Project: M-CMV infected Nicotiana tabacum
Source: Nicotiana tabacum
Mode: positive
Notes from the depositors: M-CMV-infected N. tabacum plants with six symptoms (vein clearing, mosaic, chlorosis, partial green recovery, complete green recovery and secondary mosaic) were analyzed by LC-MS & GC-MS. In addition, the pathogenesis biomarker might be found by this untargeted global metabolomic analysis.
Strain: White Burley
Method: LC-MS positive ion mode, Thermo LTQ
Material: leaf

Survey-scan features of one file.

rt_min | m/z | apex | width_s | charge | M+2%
3.98 | 554.4 | 2.1e4 | 3 | - | -
3.98 | 238.3 | 1.7e4 | 3 | - | -
3.98 | 466.3 | 1.7e4 | 4 | - | -
3.98 | 468.0 | 1.5e4 | 3 | - | -
3.98 | 294.2 | 1.5e4 | 6 | - | -
3.98 | 524.5 | 1.8e4 | 3 | - | -
3.98 | 464.5 | 1.7e4 | 7 | - | -
3.98 | 405.4 | 1.6e4 | 3 | - | -
3.99 | 303.3 | 7.4e4 | 3 | - | -
3.99 | 604.3 | 6.2e4 | 2 | 1 | -
3.99 | 326.3 | 3.5e4 | 3 | 1 | -
3.99 | 441.2 | 3.4e4 | 1 | - | -
3.99 | 213.1 | 2.7e4 | 10 | - | -
3.99 | 404.3 | 2.6e4 | 3 | - | -
3.99 | 528.1 | 2.5e4 | 3 | - | -
3.99 | 519.2 | 1.7e4 | 3 | - | -
3.99 | 496.4 | 1.4e4 | 4 | - | -
4.00 | 603.3 | 6.3e4 | 2 | - | -
4.00 | 463.4 | 3.5e4 | 4 | - | -
4.00 | 624.0 | 3.5e4 | 3 | - | -
4.00 | 323.4 | 3.3e4 | 2 | - | -
4.00 | 602.4 | 3.2e4 | 2 | - | -
4.00 | 401.2 | 2.3e4 | 3 | - | -
4.00 | 474.4 | 2.0e4 | 7 | - | -
4.00 | 500.1 | 1.7e4 | 4 | - | -
4.00 | 408.4 | 1.6e4 | 5 | - | -
4.00 | 398.4 | 1.5e4 | 4 | - | -
4.00 | 495.0 | 1.5e4 | 3 | - | -
4.00 | 522.7 | 1.5e4 | 3 | - | -
4.00 | 387.3 | 1.4e4 | 3 | - | -
4.01 | 212.0 | 4.2e4 | 2 | - | -
4.01 | 242.1 | 2.9e4 | 2 | - | -
4.01 | 171.2 | 2.9e4 | 11 | - | -
4.01 | 430.4 | 2.0e4 | 5 | - | -
4.01 | 262.2 | 1.6e4 | 4 | - | -
4.01 | 839.1 | 2.6e4 | 3 | - | -
4.01 | 511.4 | 2.4e4 | 3 | - | -
4.01 | 399.2 | 1.7e4 | 4 | - | -
4.01 | 290.0 | 1.6e4 | 3 | - | -
4.01 | 289.2 | 1.6e4 | 11 | - | -
